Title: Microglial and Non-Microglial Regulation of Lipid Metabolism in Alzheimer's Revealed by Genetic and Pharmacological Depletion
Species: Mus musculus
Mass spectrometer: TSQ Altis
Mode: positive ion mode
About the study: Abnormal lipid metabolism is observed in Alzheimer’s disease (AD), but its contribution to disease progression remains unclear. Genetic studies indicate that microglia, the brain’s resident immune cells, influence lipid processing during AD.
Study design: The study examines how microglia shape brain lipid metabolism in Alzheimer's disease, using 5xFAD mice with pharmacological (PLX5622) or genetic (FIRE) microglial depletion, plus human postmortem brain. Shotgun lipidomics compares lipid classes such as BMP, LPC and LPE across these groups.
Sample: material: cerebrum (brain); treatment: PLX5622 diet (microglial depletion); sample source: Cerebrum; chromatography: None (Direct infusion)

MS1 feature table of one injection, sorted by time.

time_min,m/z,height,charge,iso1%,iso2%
0.10,640.5,2.2e5,-,-,-
0.13,978.3,2.9e5,-,-,-
0.13,871.3,2.9e5,-,-,-
0.13,534.2,2.4e5,-,-,-
0.15,965.9,3.0e5,-,-,-
0.15,917.2,2.6e5,-,-,-
0.18,939.2,3.0e5,-,-,-
0.18,904.0,2.1e5,-,-,-
0.20,906.9,3.0e5,-,-,-
0.20,943.4,2.8e5,-,-,-
0.20,576.9,2.6e5,-,-,-
0.20,892.0,2.6e5,-,-,-
0.20,592.4,2.3e5,-,-,-
0.20,974.9,2.2e5,-,-,-
0.22,585.0,2.9e5,-,-,-
0.22,940.8,2.6e5,-,-,-
0.23,876.9,2.6e5,-,-,-
0.25,872.2,2.6e5,-,-,-
0.25,875.9,2.4e5,-,-,-
0.25,513.0,2.1e5,-,-,-
0.25,952.9,1.5e5,-,-,-
0.27,972.6,2.8e5,-,-,-
0.27,564.9,2.4e5,-,-,-
0.27,643.8,1.9e5,-,-,-
0.28,926.8,3.0e5,-,-,-
0.28,940.0,2.8e5,-,-,-
0.28,649.0,2.7e5,-,-,-
0.28,954.0,2.6e5,-,-,-
0.28,965.1,2.5e5,-,-,-
0.28,686.7,2.4e5,-,-,-
0.28,534.5,2.0e5,-,-,-
0.28,650.1,1.8e5,-,-,-
0.30,715.2,2.9e5,-,-,-
0.30,942.5,2.7e5,-,-,-
0.30,562.0,2.5e5,-,-,-
0.32,911.9,2.7e5,-,-,-
0.32,515.6,2.7e5,-,-,-
0.32,952.1,2.5e5,-,-,-
0.32,636.6,2.1e5,-,-,-
0.32,626.1,1.9e5,-,-,-
0.33,947.6,2.6e5,-,-,-
0.33,567.3,2.5e5,-,-,-
0.33,584.5,2.4e5,-,-,-
0.33,869.1,2.2e5,-,-,-
0.35,937.3,2.9e5,-,-,-
0.35,959.6,2.8e5,-,-,-
0.35,991.8,2.8e5,-,-,-
0.35,667.8,2.0e5,-,-,-
0.37,903.0,2.9e5,-,-,-
0.37,604.1,2.7e5,-,-,-
0.37,635.5,2.6e5,-,-,-
0.38,981.0,2.7e5,-,-,-
0.38,889.2,2.5e5,-,-,-
0.38,522.9,2.3e5,-,-,-
0.38,638.5,2.3e5,-,-,-
0.40,603.1,2.9e5,-,-,-
0.40,903.5,2.8e5,-,-,-
0.40,920.9,2.7e5,-,-,-
0.40,894.0,2.6e5,-,-,-
0.40,888.0,2.6e5,-,-,-
0.42,637.1,2.9e5,-,-,-
0.42,965.6,2.8e5,-,-,-
0.42,910.0,2.7e5,-,-,-
0.42,960.3,2.5e5,-,-,-
0.42,586.0,2.1e5,-,-,-
0.42,582.8,1.7e5,-,-,-
0.43,906.4,2.8e5,-,-,-
0.43,985.1,2.5e5,-,-,-
0.43,908.9,2.4e5,-,-,-
0.43,660.1,2.1e5,-,-,-
0.43,918.0,2.1e5,-,-,-
0.45,910.8,3.0e5,-,-,-
0.45,975.4,2.7e5,-,-,-
0.45,597.7,2.6e5,-,-,-
0.45,946.1,2.4e5,-,-,-
0.47,955.9,2.9e5,-,-,-
0.47,645.1,2.9e5,-,-,-
0.47,986.4,2.8e5,-,-,-
0.47,977.5,2.7e5,-,-,-
0.47,967.4,2.6e5,-,-,-
0.47,974.7,2.4e5,-,-,-
0.47,620.2,2.1e5,-,-,-
0.47,868.1,2.0e5,-,-,-
0.47,642.0,1.9e5,-,-,-
0.48,588.1,2.3e5,-,-,-
0.48,555.6,1.6e5,-,-,-
0.50,923.4,3.0e5,-,-,-
0.50,966.7,2.9e5,-,-,-
0.50,600.6,2.8e5,-,-,-
0.50,883.0,2.7e5,-,-,-
0.50,556.6,1.9e5,-,-,-
0.50,577.7,1.8e5,-,-,-
0.52,997.0,2.8e5,-,-,-
0.52,983.0,2.8e5,-,-,-
0.52,569.6,2.7e5,-,-,-
0.52,640.4,2.7e5,-,-,-
0.52,962.0,2.7e5,-,-,-
0.52,706.8,2.5e5,-,-,-
0.52,933.6,2.5e5,-,-,-
0.52,665.5,2.4e5,-,-,-
